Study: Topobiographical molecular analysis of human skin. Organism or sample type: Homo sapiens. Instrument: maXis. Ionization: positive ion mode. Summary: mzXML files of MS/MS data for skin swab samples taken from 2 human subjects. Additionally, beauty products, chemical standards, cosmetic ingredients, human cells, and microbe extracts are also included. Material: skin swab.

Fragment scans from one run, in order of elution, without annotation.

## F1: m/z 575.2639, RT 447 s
**top, over 60%** 575.2631
**mid, 5 to 25%** 113.0942 / 132.0744 / 141.1097 / 325.2032 / 337.2029 / 494.2842 / 573.2433 / 573.3801
**low, up to 5%** 312.2095

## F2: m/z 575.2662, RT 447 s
**top, over 60%** 575.2625
**mid, 5 to 25%** 325.2010 / 337.2047 / 355.2191 / 496.4120
**low, up to 5%** 133.0839 / 177.1145 / 188.1098 / 319.1767 / 573.2482

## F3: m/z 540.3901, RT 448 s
**top, over 60%** 457.3503 / 458.3534
**mid, 5 to 25%** 251.2367 / 269.2487 / 270.2522 / 459.3603 / 540.3851
**low, up to 5%** 107.0853 / 252.2395 / 307.2723

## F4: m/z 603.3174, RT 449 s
**top, over 60%** 603.3138
**mid, 5 to 25%** 142.9389 / 195.0609 / 325.2100 / 483.3637 / 499.3596
**low, up to 5%** 239.0823 / 265.1021 / 334.1599 / 484.3737

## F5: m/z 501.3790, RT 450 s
**top, over 60%** 501.3770
**mid, 5 to 25%** 107.9651 / 180.1410 / 211.1514 / 258.1484 / 305.2126 / 401.1882 / 485.1353 / 498.3629 / 499.3608

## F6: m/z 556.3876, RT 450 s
**top, over 60%** 479.3977 / 556.3830
**high, 25 to 60%** 142.9375 / 285.2806 / 295.1999 / 455.3298
**mid, 5 to 25%** 133.0877 / 195.0580 / 435.3029 / 554.2822

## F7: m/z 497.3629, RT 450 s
**top, over 60%** 497.3597
**high, 25 to 60%** 479.3942 / 495.3427
**mid, 5 to 25%** 133.0854 / 283.1749 / 285.2788 / 355.2657 / 465.3243 / 479.3440 / 480.3954

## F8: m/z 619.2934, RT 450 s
**top, over 60%** 619.2897
**mid, 5 to 25%** 105.0326 / 177.1039 / 307.1927 / 308.1968 / 325.2022 / 351.2258 / 541.4575 / 617.2511 / 617.3941

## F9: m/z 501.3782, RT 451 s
**top, over 60%** 501.3761
**mid, 5 to 25%** 498.3612 / 499.3638
**low, up to 5%** 177.0880 / 210.1212 / 279.0733 / 315.1671 / 329.2269 / 464.3176 / 499.3176

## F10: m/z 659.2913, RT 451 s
**top, over 60%** 659.2840
**mid, 5 to 25%** 313.2130 / 314.2150 / 325.2023 / 337.0275 / 340.1685 / 576.4225 / 578.3997 / 638.3083 / 639.3073

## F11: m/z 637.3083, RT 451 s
**top, over 60%** 637.3024
**high, 25 to 60%** 581.2355
**mid, 5 to 25%** 147.1157 / 151.0148 / 227.0494 / 239.0430 / 337.0218 / 393.0870 / 501.3767 / 502.3901

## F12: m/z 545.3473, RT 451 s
**top, over 60%** 545.3439
**high, 25 to 60%** 123.0396 / 311.1508
**mid, 5 to 25%** 149.0569 / 229.1427 / 243.1699 / 259.2099 / 287.1974 / 325.2062 / 326.2252

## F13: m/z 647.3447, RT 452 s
**top, over 60%** 647.3408
**mid, 5 to 25%** 527.3929 / 528.3962
**low, up to 5%** 142.9370 / 195.0597 / 239.0865 / 265.1008 / 529.4067 / 543.3845 / 567.3890

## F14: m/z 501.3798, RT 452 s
**top, over 60%** 501.3754
**mid, 5 to 25%** 121.1026 / 135.0821 / 155.0210 / 159.0095 / 324.9731 / 440.3278 / 485.3584 / 498.3636 / 499.3772

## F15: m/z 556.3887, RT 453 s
**top, over 60%** 556.3831
**mid, 5 to 25%** 123.0385 / 142.9339 / 175.1487 / 177.1105 / 271.2344 / 301.2048 / 313.1999 / 479.3951 / 554.4211

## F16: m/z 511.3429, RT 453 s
**top, over 60%** 511.3387
**mid, 5 to 25%** 135.1168 / 165.0961 / 183.0989 / 257.2508 / 285.1856 / 415.2851 / 439.2813 / 455.3083 / 456.3109

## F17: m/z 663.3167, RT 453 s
**top, over 60%** 584.4699 / 663.3124
**high, 25 to 60%** 585.4775
**mid, 5 to 25%** 133.0864 / 141.1135 / 285.2770 / 567.4393 / 568.4454 / 586.4790 / 661.3358

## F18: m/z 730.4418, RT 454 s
**top, over 60%** 633.4548
**high, 25 to 60%** 634.4576
**mid, 5 to 25%** 615.4467 / 635.4634
**low, up to 5%** 426.3029 / 589.4293 / 633.5933 / 636.4676 / 649.4233 / 651.4453

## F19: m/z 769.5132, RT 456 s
**top, over 60%** 672.5267 / 677.4822
**mid, 5 to 25%** 673.5322 / 674.5287 / 678.4832
**low, up to 5%** 131.0686 / 337.0578 / 523.1166 / 677.3965 / 767.4717

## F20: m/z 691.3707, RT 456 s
**top, over 60%** 691.3665
**mid, 5 to 25%** 571.4150 / 572.4190 / 611.4714
**low, up to 5%** 239.0858 / 415.2545 / 589.4197 / 590.4319 / 591.4330 / 612.4681

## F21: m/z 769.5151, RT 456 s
**top, over 60%** 672.5249 / 677.4784
**high, 25 to 60%** 673.5279
**mid, 5 to 25%** 133.0866 / 262.1919 / 674.5371 / 675.5338 / 678.4723
**low, up to 5%** 155.0730 / 266.1698

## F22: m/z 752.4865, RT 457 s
**top, over 60%** 672.5237
**high, 25 to 60%** 673.5280 / 677.4741
**mid, 5 to 25%** 133.0844 / 329.0716 / 655.4993 / 656.5244 / 672.2623 / 674.5278 / 749.4894

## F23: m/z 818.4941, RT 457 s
**top, over 60%** 721.5046
**high, 25 to 60%** 722.5109
**mid, 5 to 25%** 717.5546 / 718.5565 / 723.5137
**low, up to 5%** 703.5013 / 716.5490 / 719.5505 / 724.5182 / 801.4962

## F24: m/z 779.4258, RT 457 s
**top, over 60%** 779.4159
**high, 25 to 60%** 659.4653
**mid, 5 to 25%** 660.4671 / 662.4625 / 677.4763 / 678.4827 / 679.4893
**low, up to 5%** 239.0857 / 243.1203 / 699.5134

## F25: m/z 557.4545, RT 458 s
**top, over 60%** 301.2099
**mid, 5 to 25%** 135.1189 / 302.2144 / 322.1866 / 327.1440
**low, up to 5%** 97.0664 / 208.2118 / 241.0786 / 312.2596 / 555.2933

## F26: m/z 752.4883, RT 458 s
**top, over 60%** 672.5217
**high, 25 to 60%** 673.5249
**mid, 5 to 25%** 111.0859 / 233.1710 / 655.5013 / 656.5181 / 671.3299 / 674.5323 / 677.4849 / 750.5153

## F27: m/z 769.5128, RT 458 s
**top, over 60%** 672.5247 / 677.4802
**high, 25 to 60%** 673.5317
**mid, 5 to 25%** 89.0608 / 99.1182 / 149.0981 / 155.1125 / 187.0313 / 254.9191 / 674.5326

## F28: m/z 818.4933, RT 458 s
**top, over 60%** 721.5059
**high, 25 to 60%** 722.5079
**mid, 5 to 25%** 703.5013 / 717.5496 / 723.5193
**low, up to 5%** 233.0696 / 277.0959 / 716.5554 / 743.5479 / 815.6357

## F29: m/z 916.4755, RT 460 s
**top, over 60%** 177.0906 / 916.4648
**high, 25 to 60%** 105.0339 / 377.1945 / 577.3004 / 677.9777 / 789.9938
**mid, 5 to 25%** 178.0950 / 453.9505 / 565.9604

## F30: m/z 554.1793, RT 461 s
**top, over 60%** 371.0980
**high, 25 to 60%** 223.0628 / 225.0447 / 355.0664 / 372.1032
**mid, 5 to 25%** 207.0349 / 285.0087 / 297.0832 / 299.0635 / 357.0694

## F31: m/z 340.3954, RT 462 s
**top, over 60%** 340.3936
**mid, 5 to 25%** 177.0404 / 189.0025 / 191.0030 / 195.0691 / 275.2340 / 279.2362 / 281.2431 / 301.1380 / 338.1125

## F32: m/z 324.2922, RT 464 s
**top, over 60%** 247.2400 / 265.2518
**high, 25 to 60%** 153.1251 / 167.1414 / 283.2637
**mid, 5 to 25%** 111.1136 / 125.0967 / 181.1597 / 195.1764 / 248.2467

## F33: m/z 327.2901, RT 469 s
**top, over 60%** 155.1448 / 201.1411 / 245.2185 / 285.2797
**high, 25 to 60%** 117.0694 / 265.2592 / 286.2832 / 299.2542 / 303.2923 / 309.2092

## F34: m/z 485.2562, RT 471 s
**top, over 60%** 485.2515
**mid, 5 to 25%** 482.3694 / 483.3729
**low, up to 5%** 142.9394 / 222.1538 / 328.3223 / 361.2312 / 406.9070 / 450.4778 / 463.1362

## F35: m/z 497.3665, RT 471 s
**top, over 60%** 497.3593
**high, 25 to 60%** 381.2753 / 439.3203
**mid, 5 to 25%** 382.2777 / 395.2906 / 396.2902 / 413.3072 / 423.2889 / 479.3545 / 495.3682

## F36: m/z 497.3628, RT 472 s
**top, over 60%** 381.2764 / 497.3602
**mid, 5 to 25%** 274.1960 / 382.2790 / 395.2913 / 407.2859 / 421.3129 / 423.2849 / 439.3207 / 440.3218

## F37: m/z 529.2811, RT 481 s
**top, over 60%** 529.2779
**mid, 5 to 25%** 119.0884 / 133.0769 / 142.9362 / 163.1501 / 193.1715 / 234.1923 / 259.1650 / 267.1601 / 433.4212

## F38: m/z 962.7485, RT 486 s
**top, over 60%** 173.1599 / 231.1964 / 501.7708 / 945.6957
**high, 25 to 60%** 115.1104 / 116.0820 / 249.1809 / 444.7106 / 513.3537 / 922.0294

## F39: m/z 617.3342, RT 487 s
**top, over 60%** 617.3301
**mid, 5 to 25%** 141.1134 / 142.9390 / 243.1204 / 265.1038 / 341.3087 / 497.3766 / 513.3809 / 537.3848 / 615.4253

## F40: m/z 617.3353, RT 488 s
**top, over 60%** 617.3292
**mid, 5 to 25%** 112.0877 / 141.1165 / 195.0616 / 225.1058 / 227.1208 / 329.2447 / 405.2892 / 538.4639 / 615.4144

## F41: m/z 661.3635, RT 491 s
**top, over 60%** 265.0969 / 541.4138
**high, 25 to 60%** 144.0771 / 195.0607 / 221.0764 / 239.0882 / 542.4097 / 651.4733 / 659.3862 / 659.4710

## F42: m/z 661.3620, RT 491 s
**top, over 60%** 661.3575
**mid, 5 to 25%** 541.4055 / 542.4148
**low, up to 5%** 177.0906 / 239.0891 / 265.1049 / 411.3141 / 557.3983 / 581.3999 / 658.4883

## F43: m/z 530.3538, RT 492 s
**top, over 60%** 297.2195
**high, 25 to 60%** 123.0411 / 298.2233 / 397.2719 / 530.3495
**mid, 5 to 25%** 217.1216 / 241.1044 / 313.2153 / 339.2288 / 355.2234

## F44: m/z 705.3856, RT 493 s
**top, over 60%** 705.3828
**high, 25 to 60%** 585.4327
**mid, 5 to 25%** 309.1325 / 321.1674 / 351.1677 / 405.3015 / 581.3815 / 586.4448 / 587.4380 / 605.4525

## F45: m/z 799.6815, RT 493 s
**top, over 60%** 799.6760
**mid, 5 to 25%** 198.0963 / 203.0235 / 296.1972 / 445.2646 / 469.2359 / 493.3851 / 646.5989 / 662.3712 / 719.4413

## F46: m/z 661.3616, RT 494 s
**top, over 60%** 661.3591
**high, 25 to 60%** 541.4108
**mid, 5 to 25%** 195.0552 / 243.1268 / 307.8615 / 542.4196 / 557.4015 / 582.4943 / 583.5024 / 658.8046

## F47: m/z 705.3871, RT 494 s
**top, over 60%** 705.3837
**high, 25 to 60%** 585.4362
**mid, 5 to 25%** 195.0580 / 265.1034 / 283.1140 / 325.2135 / 530.4910 / 534.4548 / 586.4332 / 682.5032

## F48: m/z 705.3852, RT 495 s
**top, over 60%** 705.3852
**mid, 5 to 25%** 283.1067 / 585.4329 / 663.4502
**low, up to 5%** 105.0373 / 206.0374 / 233.0802 / 301.0449 / 541.4069 / 586.4300

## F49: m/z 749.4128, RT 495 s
**top, over 60%** 749.4078
**high, 25 to 60%** 629.4648
**mid, 5 to 25%** 248.9804 / 277.1371 / 278.2570 / 283.1100 / 630.4604 / 648.4826 / 649.4910 / 661.3585

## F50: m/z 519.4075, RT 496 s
**top, over 60%** 510.8912 / 511.3957 / 519.4030
**high, 25 to 60%** 173.1573 / 269.7165 / 513.3723
**mid, 5 to 25%** 115.1111 / 356.7817 / 511.8959 / 513.8658

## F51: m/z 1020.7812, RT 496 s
**top, over 60%** 1020.7731
**mid, 5 to 25%** 173.1416 / 231.1912 / 297.2220 / 407.2837 / 513.3489 / 515.3639 / 529.3464 / 545.3845 / 972.7213

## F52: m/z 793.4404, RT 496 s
**top, over 60%** 793.4323
**mid, 5 to 25%** 107.9650 / 137.1301 / 281.1996 / 514.3545 / 673.4783 / 674.4939 / 692.4865 / 692.5253 / 791.5448

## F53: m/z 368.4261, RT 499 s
**top, over 60%** 368.4221
**mid, 5 to 25%** 104.0676 / 106.0402 / 107.0910 / 151.1518 / 324.3344 / 333.2108 / 334.3077 / 335.2717 / 366.1357

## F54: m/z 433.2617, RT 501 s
**top, over 60%** 353.3020
**mid, 5 to 25%** 109.0732 / 137.0325 / 181.0842 / 233.1151 / 265.0361 / 311.1529 / 354.3074 / 365.1299 / 387.2541

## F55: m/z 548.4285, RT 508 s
**top, over 60%** 548.4241
**high, 25 to 60%** 539.9109 / 540.4147 / 540.9210
**mid, 5 to 25%** 115.1129 / 117.0900 / 173.1551 / 231.1964 / 241.1911 / 542.8831

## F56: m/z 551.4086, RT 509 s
**top, over 60%** 548.9297 / 551.4050
**high, 25 to 60%** 173.1552 / 539.9159 / 540.4126 / 542.3885 / 548.4261 / 549.4320
**mid, 5 to 25%** 115.1125 / 540.9159

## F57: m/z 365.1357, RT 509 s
**top, over 60%** 365.1340
**mid, 5 to 25%** 97.0665 / 199.0180 / 199.9924 / 239.1134 / 243.0865 / 363.2896

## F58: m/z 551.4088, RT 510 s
**top, over 60%** 540.4124 / 548.9257 / 551.4060
**high, 25 to 60%** 539.9155 / 542.3902 / 548.4244 / 549.4687
**mid, 5 to 25%** 173.1555 / 231.1925 / 548.4606

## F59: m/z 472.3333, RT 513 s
**top, over 60%** 375.3468
**high, 25 to 60%** 376.3467
**mid, 5 to 25%** 109.0647 / 133.0851 / 151.0970 / 179.1035 / 278.1512 / 377.3596 / 392.3834 / 459.2975

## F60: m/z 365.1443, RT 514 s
**top, over 60%** 100.1105 / 199.0012 / 203.2106 / 289.2953

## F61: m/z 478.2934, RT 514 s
**top, over 60%** 397.3271
**high, 25 to 60%** 398.3342
**mid, 5 to 25%** 107.0848 / 189.1118 / 205.1594 / 209.1857 / 235.0544 / 399.3291 / 403.2347 / 459.2974

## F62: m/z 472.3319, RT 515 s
**top, over 60%** 375.3456
**high, 25 to 60%** 151.0949
**mid, 5 to 25%** 111.0798 / 169.0847 / 190.1304 / 277.1447 / 315.2379 / 376.3493 / 377.3486 / 459.3120

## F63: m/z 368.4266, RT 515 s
**top, over 60%** 368.4242
**mid, 5 to 25%** 366.1454
**low, up to 5%** 177.1119 / 241.0790 / 315.1709 / 321.1516

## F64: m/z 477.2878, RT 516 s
**top, over 60%** 397.3279
**high, 25 to 60%** 398.3327
**mid, 5 to 25%** 193.1301 / 229.1944 / 277.1424 / 291.1073 / 377.3618 / 399.3327 / 459.3067 / 477.2831

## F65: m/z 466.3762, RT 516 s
**top, over 60%** 466.3706
**mid, 5 to 25%** 107.9672 / 157.1149 / 224.0007 / 321.1033 / 327.2531 / 405.7686 / 427.7654 / 463.3089 / 464.2877

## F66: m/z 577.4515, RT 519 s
**top, over 60%** 577.4478
**high, 25 to 60%** 568.9335 / 569.4347
**mid, 5 to 25%** 115.1121 / 173.1519 / 231.1982 / 481.8737 / 569.9362 / 571.9109 / 574.4924

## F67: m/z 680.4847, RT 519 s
**top, over 60%** 663.4551
**high, 25 to 60%** 383.1370 / 664.4548
**mid, 5 to 25%** 327.0767 / 384.1379 / 439.1996 / 495.2662 / 607.3907 / 608.4078 / 665.4466

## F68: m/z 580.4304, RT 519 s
**top, over 60%** 577.4490 / 580.4253
**high, 25 to 60%** 569.4351 / 569.9408 / 577.9474 / 578.4409
**mid, 5 to 25%** 117.0903 / 485.3408 / 568.9327 / 571.4125

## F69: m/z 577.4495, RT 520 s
**top, over 60%** 568.9360 / 577.4451
**high, 25 to 60%** 569.4404
**mid, 5 to 25%** 173.1522 / 231.1931 / 272.1941 / 569.9317 / 570.4436 / 571.4050 / 571.9312

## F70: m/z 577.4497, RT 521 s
**top, over 60%** 577.4466
**high, 25 to 60%** 568.9329 / 569.4357
**mid, 5 to 25%** 115.1116 / 173.1529 / 231.1927 / 269.7199 / 291.2101 / 569.9327 / 571.4153

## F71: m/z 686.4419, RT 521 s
**top, over 60%** 686.4357
**mid, 5 to 25%** 182.8893 / 261.2209 / 385.1639 / 441.2506 / 473.3278 / 497.2783 / 543.3232 / 555.3288 / 684.7386

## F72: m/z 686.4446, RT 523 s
**top, over 60%** 686.4353
**mid, 5 to 25%** 135.1144 / 249.1685 / 384.1508 / 441.2253 / 480.8226 / 485.6607 / 543.2866 / 665.4615 / 666.4647

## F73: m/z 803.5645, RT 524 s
**top, over 60%** 141.1134
**high, 25 to 60%** 112.0862 / 495.2659 / 803.5681
**mid, 5 to 25%** 142.1126 / 439.2098 / 454.7834 / 496.2657 / 733.5073 / 801.7247

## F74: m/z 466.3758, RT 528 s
**top, over 60%** 466.3735
**mid, 5 to 25%** 179.1870 / 199.0826 / 204.1810 / 243.9350 / 247.8805 / 262.8751 / 401.3435 / 404.1924 / 421.3471

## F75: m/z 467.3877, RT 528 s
**top, over 60%** 465.3691
**mid, 5 to 25%** 165.9274 / 171.0161 / 301.0725 / 346.8185 / 421.3454 / 467.3846
**low, up to 5%** 169.0330 / 175.0172 / 464.4206

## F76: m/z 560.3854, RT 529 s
**top, over 60%** 463.3968 / 480.4264
**high, 25 to 60%** 464.4026
**mid, 5 to 25%** 121.0983 / 133.0852 / 180.0289 / 239.1438 / 357.3360 / 485.3836 / 557.4294

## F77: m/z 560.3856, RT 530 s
**top, over 60%** 463.3989
**high, 25 to 60%** 480.4229
**mid, 5 to 25%** 239.1504 / 267.1279 / 313.3099 / 354.8509 / 365.1931 / 464.3989 / 481.4334 / 485.3798

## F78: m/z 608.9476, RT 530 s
**top, over 60%** 606.4662 / 606.9698 / 608.9469
**high, 25 to 60%** 173.1517 / 529.4080 / 597.9496
**mid, 5 to 25%** 531.4163 / 599.0448 / 599.4633 / 600.4207

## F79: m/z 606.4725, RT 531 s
**top, over 60%** 606.4699
**high, 25 to 60%** 529.4013 / 597.9514 / 598.4584 / 598.9613
**mid, 5 to 25%** 269.7208 / 524.4504 / 525.4504 / 530.4122 / 600.4264

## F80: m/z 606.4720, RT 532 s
**top, over 60%** 606.4683
**high, 25 to 60%** 529.4073 / 597.9548
**mid, 5 to 25%** 173.1536 / 231.1970 / 524.4522 / 525.4562 / 598.4551 / 598.9660 / 600.9353

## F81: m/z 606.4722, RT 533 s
**top, over 60%** 606.4675
**mid, 5 to 25%** 524.4536 / 525.4525 / 529.4071 / 597.9529 / 598.4537 / 598.9588
**low, up to 5%** 173.1547 / 530.4041 / 600.4310

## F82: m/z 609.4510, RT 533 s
**top, over 60%** 529.4060 / 606.4707 / 606.9683 / 607.4740 / 609.4457
**high, 25 to 60%** 597.9497
**mid, 5 to 25%** 173.1530 / 231.1922 / 598.4592 / 600.4390

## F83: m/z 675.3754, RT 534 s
**top, over 60%** 675.3694
**high, 25 to 60%** 555.4146
**mid, 5 to 25%** 121.0632 / 239.0827 / 265.1006 / 290.8155 / 327.0803 / 365.1334 / 450.1189 / 611.4384

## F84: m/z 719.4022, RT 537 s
**top, over 60%** 719.3989
**mid, 5 to 25%** 177.0932 / 196.0532 / 239.0781 / 287.1500 / 307.7218 / 555.4246 / 599.4500 / 600.4426 / 716.5310

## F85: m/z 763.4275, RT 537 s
**top, over 60%** 763.4238
**mid, 5 to 25%** 216.9219 / 239.0855 / 252.1588 / 281.2196 / 283.9602 / 425.2359 / 643.4703 / 644.4750 / 760.5312

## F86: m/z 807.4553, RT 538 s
**top, over 60%** 807.4501
**mid, 5 to 25%** 141.1077 / 239.0856 / 366.1332 / 687.5045 / 688.5013 / 706.5110 / 719.4012 / 727.5587 / 804.5649

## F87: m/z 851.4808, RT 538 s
**top, over 60%** 851.4742
**high, 25 to 60%** 731.5204
**mid, 5 to 25%** 170.0839 / 449.9796 / 557.0631 / 732.5220 / 733.5392 / 750.5452 / 763.4176 / 808.0095

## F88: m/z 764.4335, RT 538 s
**top, over 60%** 643.4734 / 764.4269
**high, 25 to 60%** 644.4786
**mid, 5 to 25%** 142.9381 / 239.0840 / 309.1269 / 551.3857 / 645.4743 / 663.4766 / 762.5760

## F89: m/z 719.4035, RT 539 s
**top, over 60%** 719.3975
**mid, 5 to 25%** 555.4232 / 599.4449 / 600.4478 / 615.4318
**low, up to 5%** 195.0604 / 217.1650 / 313.7462 / 551.3934 / 639.4983

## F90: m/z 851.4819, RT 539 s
**top, over 60%** 851.4760
**high, 25 to 60%** 731.5306
**mid, 5 to 25%** 307.1082 / 733.5463 / 749.5456 / 750.5480 / 751.5302 / 763.4158 / 764.4247 / 808.0015

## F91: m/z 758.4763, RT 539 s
**top, over 60%** 661.4868
**high, 25 to 60%** 643.4716 / 662.4861
**mid, 5 to 25%** 346.8034 / 365.1372 / 607.4725 / 657.5413 / 663.4897 / 677.4658 / 678.4390

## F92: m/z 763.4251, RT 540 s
**top, over 60%** 763.4221
**high, 25 to 60%** 643.4764
**mid, 5 to 25%** 644.4811 / 760.5318
**low, up to 5%** 301.2173 / 331.1778 / 600.4418 / 661.4816 / 662.4879 / 665.5011

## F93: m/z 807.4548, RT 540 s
**top, over 60%** 807.4476
**high, 25 to 60%** 687.5042
**mid, 5 to 25%** 688.5055 / 705.5038 / 706.5137 / 707.5337
**low, up to 5%** 107.9713 / 237.0672 / 287.1553 / 495.2813

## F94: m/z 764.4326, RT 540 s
**top, over 60%** 643.4766 / 764.4240
**high, 25 to 60%** 283.1157 / 644.4845
**mid, 5 to 25%** 107.9651 / 189.1309 / 244.1663 / 309.1175 / 683.4583 / 761.5518

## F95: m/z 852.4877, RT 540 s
**top, over 60%** 852.4851
**high, 25 to 60%** 731.5256 / 750.5280 / 751.5388
**mid, 5 to 25%** 225.2163 / 227.9397 / 256.9677 / 288.1534 / 398.3021 / 807.9914

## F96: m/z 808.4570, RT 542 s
**top, over 60%** 687.5038 / 808.4503
**high, 25 to 60%** 688.5193 / 689.5137
**mid, 5 to 25%** 251.1749 / 298.7468 / 314.2220 / 337.1053 / 363.2404 / 689.9612

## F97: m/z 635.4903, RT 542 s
**top, over 60%** 635.4902
**mid, 5 to 25%** 107.9684 / 173.1530 / 299.2468 / 626.9692 / 627.4808 / 627.9904 / 629.4572 / 629.9510 / 633.4250

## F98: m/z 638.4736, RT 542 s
**top, over 60%** 635.4944 / 635.9920 / 636.4899 / 638.4677
**mid, 5 to 25%** 115.1111 / 231.1942 / 236.9784 / 328.2608 / 626.9792 / 627.4807

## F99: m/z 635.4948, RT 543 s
**top, over 60%** 635.4894
**mid, 5 to 25%** 115.1121 / 173.1519 / 175.1315 / 298.7449 / 626.9761 / 627.4713 / 627.9741 / 629.4434 / 629.9424

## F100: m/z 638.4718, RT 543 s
**top, over 60%** 635.4897 / 635.9897 / 638.4653
**high, 25 to 60%** 636.4935
**mid, 5 to 25%** 115.1110 / 117.0913 / 269.7171 / 626.9794 / 627.4768 / 629.4444

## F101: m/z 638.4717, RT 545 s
**top, over 60%** 635.4889 / 635.9886 / 638.4694
**high, 25 to 60%** 636.4924
**mid, 5 to 25%** 115.1109 / 173.1570 / 626.9724 / 627.4728 / 627.9767 / 629.4631

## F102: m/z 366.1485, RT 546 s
**top, over 60%** 141.1096 / 231.0510 / 235.0421 / 244.1043 / 285.1140 / 287.1352 / 295.0316 / 298.8619

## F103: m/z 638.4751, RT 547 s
**top, over 60%** 635.4894 / 635.9917 / 638.4664
**high, 25 to 60%** 626.9725 / 636.4926
**mid, 5 to 25%** 115.1100 / 173.1526 / 627.4753 / 627.9748 / 629.9561

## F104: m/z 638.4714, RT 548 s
**top, over 60%** 635.4896 / 635.9903 / 638.4630
**high, 25 to 60%** 173.1532 / 636.4901
**mid, 5 to 25%** 117.0899 / 387.2736 / 626.9738 / 627.4791 / 627.9835

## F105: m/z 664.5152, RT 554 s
**top, over 60%** 664.5126
**high, 25 to 60%** 655.9929
**mid, 5 to 25%** 173.1477 / 231.2050 / 365.1307 / 373.2280 / 439.2076 / 495.2620 / 657.0046 / 662.4816

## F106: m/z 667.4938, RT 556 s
**top, over 60%** 664.5092 / 665.0128 / 667.4889
**high, 25 to 60%** 173.1517 / 665.5089
**mid, 5 to 25%** 115.1095 / 117.0866 / 656.0079 / 656.4993 / 656.9901

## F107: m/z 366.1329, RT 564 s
**top, over 60%** 121.0414 / 129.9806 / 151.0926 / 237.2296 / 239.1627 / 243.0999 / 309.1221 / 331.2503 / 347.2778
**high, 25 to 60%** 97.1018

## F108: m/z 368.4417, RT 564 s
**top, over 60%** 366.1412
**high, 25 to 60%** 185.8940 / 200.9722
**mid, 5 to 25%** 107.9661 / 109.1023 / 140.0089 / 158.9620 / 285.1410 / 299.2007 / 304.7127

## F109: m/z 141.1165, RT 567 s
**top, over 60%** 141.1132
**high, 25 to 60%** 112.0876
**mid, 5 to 25%** 98.0726
**low, up to 5%** 113.0909 / 115.9665 / 118.9681 / 121.0503 / 124.0921

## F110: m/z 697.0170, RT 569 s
**top, over 60%** 693.5346 / 694.0294
**high, 25 to 60%** 694.5344 / 697.0170
**mid, 5 to 25%** 115.1128 / 173.1555 / 685.0229 / 685.5107 / 694.3951 / 695.0318

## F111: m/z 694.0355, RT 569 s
**top, over 60%** 694.0346
**high, 25 to 60%** 115.1127
**mid, 5 to 25%** 117.0895 / 173.1542 / 174.1537 / 231.1967 / 480.3784 / 667.7551 / 685.0209 / 691.5042

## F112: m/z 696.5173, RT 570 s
**top, over 60%** 693.5313
**high, 25 to 60%** 694.0341 / 696.5113
**mid, 5 to 25%** 115.1115 / 117.0929 / 173.1533 / 233.1751 / 685.0167 / 685.5166 / 694.5314

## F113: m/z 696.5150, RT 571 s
**top, over 60%** 693.5311 / 694.0357 / 696.5099
**high, 25 to 60%** 694.5318
**mid, 5 to 25%** 115.1108 / 173.1561 / 231.1931 / 529.4336 / 685.5263 / 686.0261

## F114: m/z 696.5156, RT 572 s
**top, over 60%** 693.5305 / 694.0308 / 696.5079
**high, 25 to 60%** 694.5359
**mid, 5 to 25%** 115.0754 / 117.0925 / 173.1533 / 231.1928 / 529.4324 / 685.0163

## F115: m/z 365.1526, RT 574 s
**top, over 60%** 116.9664 / 121.1028 / 143.1100 / 177.1066 / 189.1037 / 216.9485 / 243.1005 / 293.1259 / 363.2785

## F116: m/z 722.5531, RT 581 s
**top, over 60%** 685.4323 / 722.5503
**high, 25 to 60%** 117.0898
**mid, 5 to 25%** 283.2609 / 327.7642 / 579.3671 / 686.4497 / 705.4878 / 706.5023 / 720.6342

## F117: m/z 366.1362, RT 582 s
**top, over 60%** 366.1413
**mid, 5 to 25%** 112.0900 / 151.1030 / 158.9520 / 184.8951 / 221.1474 / 233.0772 / 243.0990 / 284.9026 / 347.2631

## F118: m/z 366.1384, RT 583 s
**top, over 60%** 161.1275 / 243.1013
**high, 25 to 60%** 117.0222 / 164.0581 / 174.8647 / 202.0191 / 203.1822 / 333.2471 / 347.2629 / 349.2027
